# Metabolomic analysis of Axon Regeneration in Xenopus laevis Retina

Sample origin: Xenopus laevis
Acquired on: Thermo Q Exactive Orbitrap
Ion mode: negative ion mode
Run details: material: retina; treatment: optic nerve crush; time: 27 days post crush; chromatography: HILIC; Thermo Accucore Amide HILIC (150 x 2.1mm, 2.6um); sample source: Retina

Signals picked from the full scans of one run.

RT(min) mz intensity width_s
0.95 384.936 5.9e3 4
0.95 168.875 5.8e3 4
0.95 335.862 5.7e3 5
0.95 159.844 5.6e3 5
0.95 211.018 5.6e3 6
0.95 188.932 5.6e3 4
0.95 264.935 5.5e3 4
0.95 316.801 4.4e3 6
0.95 325.833 4.0e3 5
0.95 214.135 3.9e3 5
0.95 297.153 3.8e3 4
0.95 452.923 3.8e3 5
0.95 182.996 3.7e3 13
0.95 298.943 3.5e3 4
0.95 144.894 3.5e3 4
0.95 156.996 3.2e3 8
0.95 194.924 3.1e3 6
0.95 183.848 3.0e3 7
0.95 206.789 3.0e3 4
0.95 191.928 2.8e3 3
0.95 188.986 2.7e3 12
0.95 204.791 2.7e3 5
0.95 315.804 2.7e3 10
0.95 124.885 2.0e3 6
0.95 215.073 1.8e3 7
0.95 202.802 1.7e3 21
0.95 133.991 1.6e3 9
0.97 87.002 4.3e3 7
0.97 245.947 4.1e3 6
0.97 236.096 2.1e3 8
0.97 160.006 2.1e3 13
0.97 87.718 1.7e3 5
1.01 170.870 3.5e4 4
1.06 68.994 2.3e4 10
1.06 197.802 3.0e3 10
1.06 122.975 1.8e3 19
1.08 128.959 2.9e4 4
1.08 137.008 2.7e4 4
1.08 107.993 2.2e4 3
1.08 186.001 2.1e4 6
1.08 93.007 1.9e4 3
1.08 129.975 1.4e4 4
1.08 226.801 1.3e4 21
1.08 192.928 9.9e3 4
1.08 196.946 8.9e3 4
1.08 157.870 8.3e3 8
1.08 335.862 7.1e3 4
1.08 326.830 6.9e3 4
1.08 238.931 6.6e3 5
1.08 168.875 6.3e3 6
1.08 104.953 5.7e3 6
1.08 325.833 4.8e3 4
1.08 194.924 4.5e3 4
1.08 339.200 4.2e3 6
1.08 197.963 3.6e3 6
1.08 789.406 3.5e3 18
1.08 318.798 3.4e3 12
1.08 303.914 2.5e3 5
1.08 327.233 2.5e3 16
1.08 265.951 2.4e3 12
1.08 201.057 2.1e3 30
1.08 252.778 1.5e3 8
1.09 92.006 3.3e4 4
1.09 789.433 2.1e3 9
1.11 87.713 2.0e3 49
1.16 193.815 4.2e4 13
1.16 68.994 3.9e4 6
1.16 231.931 1.7e4 7
1.16 82.953 1.6e4 5
1.16 196.811 1.3e4 14
1.16 136.909 1.3e4 4
1.16 332.091 1.2e4 8
1.16 102.956 1.2e4 5
1.16 112.987 1.1e4 8
1.16 159.868 1.1e4 4
1.16 178.880 7.2e3 7
1.16 342.120 7.1e3 6
1.16 145.941 6.3e3 8
1.16 488.075 6.2e3 8
1.16 335.862 5.4e3 7
1.16 112.988 4.8e3 8
1.16 170.832 3.8e3 8
1.16 138.906 3.8e3 8
1.16 195.805 3.8e3 12
1.16 249.942 3.7e3 7
1.16 260.916 3.2e3 15
1.16 208.786 2.9e3 10
1.16 168.835 2.3e3 12
1.16 81.977 2.2e3 15
1.16 172.829 2.1e3 13
1.16 116.927 2.1e3 8
1.16 160.846 2.0e3 5
1.16 316.739 1.9e3 16
1.16 128.932 1.8e3 23
1.20 126.880 2.4e4 7
1.20 139.001 1.5e4 6
1.20 128.877 1.2e4 7
1.20 336.859 8.0e3 6
1.20 152.925 6.8e3 6
1.20 326.830 6.7e3 6
1.20 163.846 6.1e3 7
1.20 144.894 4.7e3 6
1.20 108.934 4.5e3 5
1.20 208.985 4.3e3 8
1.20 257.919 4.2e3 7
1.20 118.930 4.2e3 7
1.20 220.814 4.0e3 7
1.20 328.128 3.8e3 8
1.20 178.904 3.6e3 8
1.20 265.851 3.4e3 8
1.20 159.859 3.4e3 7
1.20 240.855 3.3e3 6
1.20 326.904 3.2e3 8
1.20 117.018 3.1e3 9
1.20 520.910 3.1e3 7
1.20 124.006 3.0e3 5
1.20 400.910 3.0e3 6
1.20 468.897 2.7e3 5
1.20 316.875 2.7e3 17
1.20 308.770 2.4e3 6
1.20 219.014 2.2e3 12
1.20 206.840 1.9e3 14
1.20 87.716 1.8e3 17
1.20 125.898 1.8e3 13
1.20 334.864 1.6e3 14
1.20 127.947 1.6e3 12
1.20 112.991 1.6e3 4
1.22 421.227 4.1e4 6
1.22 248.960 3.9e4 7
1.22 218.093 3.6e4 6
1.22 68.994 3.5e4 3
1.22 186.001 3.4e4 5
1.22 138.859 3.3e4 7
1.22 209.833 3.3e4 7
1.22 224.803 3.2e4 21
1.22 163.839 3.0e4 7
1.22 157.872 2.9e4 8
1.22 107.993 2.9e4 8
1.22 128.959 2.9e4 5
1.22 221.800 2.7e4 8
1.22 189.931 2.5e4 7
1.22 146.938 2.4e4 7
1.22 255.822 2.3e4 7
1.22 223.798 2.1e4 8
1.22 257.819 2.1e4 7
1.22 129.975 1.9e4 5
1.22 258.916 1.8e4 7
1.22 226.978 1.8e4 7
1.22 316.948 1.8e4 8
1.22 157.870 1.7e4 6
1.22 182.896 1.6e4 7
1.22 135.970 1.4e4 7
1.22 232.764 1.4e4 8
1.22 179.902 1.3e4 8
1.22 159.869 1.3e4 4
1.22 230.766 1.3e4 7
1.22 174.864 1.3e4 7
1.22 196.946 1.2e4 5
1.22 235.926 1.1e4 7
1.22 142.896 1.1e4 5
1.22 178.815 1.1e4 7
1.22 259.816 1.1e4 7
1.22 325.184 1.0e4 7
1.22 183.848 1.0e4 6
1.22 248.887 1.0e4 7
1.22 164.004 9.8e3 16
1.22 384.936 9.6e3 8
1.22 264.935 9.6e3 7
1.22 169.873 9.2e3 7
1.22 171.870 9.0e3 7
1.22 209.068 8.0e3 7
1.22 200.805 7.8e3 18
1.22 110.975 7.8e3 6
1.22 84.950 7.7e3 6
1.22 215.868 7.5e3 7
1.22 188.933 7.5e3 5
1.22 159.844 7.4e3 7
1.22 311.169 7.2e3 6
1.22 305.963 7.2e3 6
1.22 186.103 6.1e3 7
1.22 203.844 6.1e3 7
1.22 161.849 5.9e3 7
1.22 332.922 5.9e3 7
1.22 104.953 5.8e3 7
1.22 238.858 5.8e3 6
1.22 214.135 5.2e3 7
1.22 256.050 5.2e3 7
1.22 115.003 5.0e3 8
1.22 490.072 4.9e3 8
1.22 194.924 4.9e3 7
1.22 157.862 4.8e3 8
1.22 228.798 4.6e3 21
1.22 98.906 4.6e3 10
1.22 118.013 4.6e3 9
1.22 298.943 4.5e3 5
1.22 236.759 4.1e3 7
1.22 217.865 4.1e3 8
1.22 210.884 4.1e3 5
1.22 225.897 4.0e3 7
1.22 452.923 3.9e3 6
1.22 250.884 3.9e3 5
1.22 211.830 3.8e3 6
1.22 267.953 3.7e3 9
1.22 300.097 3.5e3 7
1.22 172.941 2.9e3 5
1.22 154.923 2.9e3 4
1.22 92.927 2.3e3 9
1.22 110.933 2.2e3 12
1.22 100.904 2.2e3 6
1.22 300.738 2.1e3 5
1.22 88.003 2.1e3 12
1.22 222.080 2.0e3 6
1.22 258.047 2.0e3 4
1.22 198.040 1.8e3 8
1.23 234.761 9.5e3 8
1.23 123.901 8.8e3 7
1.23 307.961 6.9e3 5
1.23 181.899 5.9e3 10
1.23 498.784 4.4e3 9
1.23 227.793 3.8e3 12
1.23 127.869 2.9e3 7
1.23 87.712 2.8e3 14
1.23 789.427 2.4e3 6
1.23 130.874 2.0e3 20
1.25 87.715 2.1e3 22
1.25 171.831 1.7e3 15
1.27 180.812 1.7e3 8
1.29 87.716 1.7e3 16
1.32 185.865 2.0e4 10
1.36 789.397 1.8e3 15
1.37 212.884 2.9e4 5
1.37 68.994 2.6e4 8
1.37 129.975 2.1e4 4
1.37 168.886 1.0e4 7
1.37 210.867 4.2e3 9
1.37 177.844 3.5e3 21
1.37 208.837 2.9e3 6
1.37 400.910 2.2e3 14
1.41 137.008 3.2e4 4
1.41 248.960 2.7e4 14
1.41 128.959 1.9e4 6
1.41 188.861 1.7e4 6
1.41 316.948 1.3e4 5
1.41 197.963 8.5e3 14
1.41 196.946 7.2e3 19
1.41 264.935 6.6e3 8
1.41 332.922 5.4e3 8
1.41 213.916 4.6e3 6
1.41 170.943 4.0e3 14
1.41 214.892 3.9e3 12
1.41 197.802 3.7e3 16
1.41 238.932 3.1e3 22
1.41 187.873 3.1e3 10
1.41 87.708 2.8e3 8
1.41 223.912 2.7e3 20
1.41 145.941 2.7e3 16
1.41 265.951 2.4e3 19
1.41 183.848 2.2e3 12
1.41 209.919 2.2e3 22
1.41 197.814 2.2e3 12
1.41 255.770 1.9e3 8
1.41 198.890 1.9e3 21
1.41 265.148 1.5e3 12
1.41 124.006 1.5e3 13
1.43 213.982 1.6e3 7
1.44 212.884 3.8e4 5
1.44 186.001 3.0e4 8
1.44 157.871 2.3e4 7
1.44 122.893 6.4e3 18
1.44 159.886 5.3e3 16
1.44 232.858 4.1e3 20
1.44 121.943 3.7e3 16
1.44 175.980 3.4e3 17
1.44 163.846 3.0e3 13
1.44 162.939 3.0e3 18
1.44 247.892 2.7e3 5
1.44 184.902 2.6e3 9
1.44 242.896 2.5e3 9
1.44 236.005 2.4e3 19
1.44 161.884 2.2e3 12
1.44 353.849 2.1e3 8
1.44 179.841 2.0e3 14
1.44 111.978 1.7e3 19
1.46 218.093 3.4e4 13
1.46 197.889 2.0e4 12
1.46 180.899 1.9e4 8
1.46 245.895 1.8e4 12
1.46 189.931 1.3e4 10
1.46 199.886 7.2e3 14
1.46 213.916 3.3e3 4
1.46 124.983 3.2e3 20
1.46 199.799 2.6e3 14
1.46 226.909 2.2e3 16
1.46 292.896 2.0e3 12
1.46 217.874 1.8e3 14
1.46 225.827 1.7e3 19
1.48 82.971 3.1e4 5
1.48 789.419 2.2e3 7
1.48 196.852 1.7e3 12
1.48 336.078 1.5e3 13
1.50 180.972 3.5e4 12
1.50 161.849 3.6e3 17
1.50 452.923 3.1e3 14
1.50 242.887 1.7e3 9
1.51 102.956 6.1e3 13
1.51 205.842 1.5e3 5
1.53 139.001 1.7e4 15
1.53 144.991 1.0e4 5
1.53 195.806 6.5e3 20
1.53 220.834 4.5e3 10
1.53 196.892 3.1e3 17
1.53 180.878 2.1e3 9
1.55 114.016 3.4e4 6
1.55 146.965 3.3e4 14
1.55 186.001 3.0e4 5
1.55 186.897 2.9e4 14
1.55 157.871 2.7e4 7
1.55 68.994 2.7e4 3
1.55 129.975 2.6e4 3
1.55 226.824 2.4e4 12
1.55 137.008 2.3e4 4
1.55 159.878 2.3e4 15
1.55 197.889 2.2e4 3
1.55 138.859 2.1e4 13
1.55 141.867 2.1e4 15
1.55 209.833 2.1e4 14
1.55 207.918 1.9e4 14
1.55 157.870 1.8e4 7
1.55 146.938 1.7e4 6
1.55 128.959 1.6e4 7
1.55 224.909 1.5e4 13
1.55 240.902 1.5e4 12
1.55 143.864 1.5e4 4
1.55 161.875 1.3e4 15
1.55 119.946 1.3e4 6
1.55 249.849 1.3e4 10
1.55 239.903 1.2e4 13
1.55 213.883 1.2e4 15
1.55 168.886 1.1e4 4
1.55 159.869 1.0e4 13
1.55 188.894 8.6e3 13
1.55 186.103 8.3e3 14
1.55 142.896 7.8e3 4
1.55 231.931 7.6e3 16
1.55 258.916 6.7e3 16
1.55 263.115 6.5e3 5
1.55 182.896 6.5e3 18
1.55 251.846 6.4e3 12
1.55 176.817 6.2e3 12
1.55 186.864 6.2e3 14
1.55 242.899 6.1e3 14
1.55 384.936 6.0e3 14
1.55 125.899 5.0e3 5
1.55 213.916 4.9e3 5
1.55 422.230 4.4e3 8
1.55 195.905 4.0e3 6
1.55 215.877 3.6e3 10
1.55 243.903 3.6e3 15
1.55 265.877 3.5e3 23
1.55 228.821 3.4e3 15
1.55 218.881 3.4e3 21
1.55 145.949 3.2e3 14
1.55 179.841 3.0e3 6
1.55 160.022 2.9e3 13
1.55 498.784 2.9e3 8
1.55 176.836 2.7e3 9
1.55 177.012 2.3e3 15
1.55 247.892 2.3e3 9
1.55 195.894 1.9e3 12
1.55 488.075 1.9e3 15
1.55 135.920 1.5e3 12
1.55 211.018 1.5e3 7
1.56 88.003 1.7e3 14
1.58 789.365 2.4e3 6
1.62 258.985 5.2e3 29
1.62 118.013 3.9e3 15
1.62 87.708 3.4e3 6
1.62 234.856 2.5e3 15
1.63 114.016 3.5e4 4
1.63 257.819 3.3e4 4
1.63 186.001 3.2e4 4
1.63 255.822 2.9e4 4
1.63 180.972 2.8e4 4
1.63 180.899 2.4e4 4
1.63 139.001 2.1e4 9
1.63 128.959 1.8e4 4
1.63 172.867 1.6e4 4
1.63 248.961 1.6e4 4
1.63 189.931 1.6e4 4
1.63 146.938 1.3e4 4
1.63 235.926 1.1e4 5
1.63 119.946 1.1e4 4
1.63 143.864 1.1e4 4
1.63 316.948 9.5e3 4
1.63 197.803 8.1e3 15
1.63 112.982 8.0e3 10
1.63 231.931 7.5e3 4
1.63 192.928 6.8e3 4
1.63 258.916 6.5e3 4
1.63 111.019 5.6e3 5
